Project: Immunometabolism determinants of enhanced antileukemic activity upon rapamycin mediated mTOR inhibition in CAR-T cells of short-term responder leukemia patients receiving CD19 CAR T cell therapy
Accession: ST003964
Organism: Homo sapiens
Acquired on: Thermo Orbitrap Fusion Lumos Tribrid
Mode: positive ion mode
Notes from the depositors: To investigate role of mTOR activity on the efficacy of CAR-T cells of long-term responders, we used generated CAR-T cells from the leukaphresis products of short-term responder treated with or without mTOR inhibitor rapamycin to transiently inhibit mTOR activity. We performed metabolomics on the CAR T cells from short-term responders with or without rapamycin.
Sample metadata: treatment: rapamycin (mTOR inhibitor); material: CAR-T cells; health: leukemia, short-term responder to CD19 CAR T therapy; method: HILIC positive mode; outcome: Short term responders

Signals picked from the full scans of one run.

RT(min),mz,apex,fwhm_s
5.60,267.207,1.8e5,36
5.60,195.138,1.7e5,11
5.60,605.551,1.4e5,8
5.60,337.143,1.3e5,4
5.60,119.086,1.3e5,6
5.60,180.102,1.2e5,12
5.61,775.604,1.1e6,16
5.61,118.123,4.4e5,101
5.62,748.617,5.4e5,14
5.62,137.035,2.1e5,11
5.62,101.060,1.3e5,8
5.62,87.625,1.3e5,3
5.63,139.050,2.8e5,15
5.63,710.512,1.5e5,14
5.63,196.126,1.4e5,78
5.64,137.051,1.3e6,10
5.64,137.048,9.6e5,10
5.64,137.039,4.8e5,10
5.64,253.023,3.4e5,7
5.64,110.035,2.5e5,12
5.64,777.616,1.2e5,6
5.65,138.043,1.4e6,3
5.65,142.123,2.3e5,5
5.65,84.064,1.8e5,17
5.65,356.070,1.6e5,40
5.65,218.212,1.3e5,17
5.66,159.028,7.7e5,12
5.66,749.623,2.4e5,18
5.66,119.035,2.8e5,9
5.66,818.638,2.2e5,11
5.66,385.347,2.1e5,17
5.66,307.007,2.0e5,16
5.66,628.195,2.0e5,8
5.66,757.556,1.5e5,7
5.66,181.170,1.2e5,8
5.67,86.060,1.3e6,6
5.67,124.076,2.7e5,15
5.67,209.154,1.3e5,5
5.67,186.995,1.2e5,5
5.68,273.084,1.3e6,10
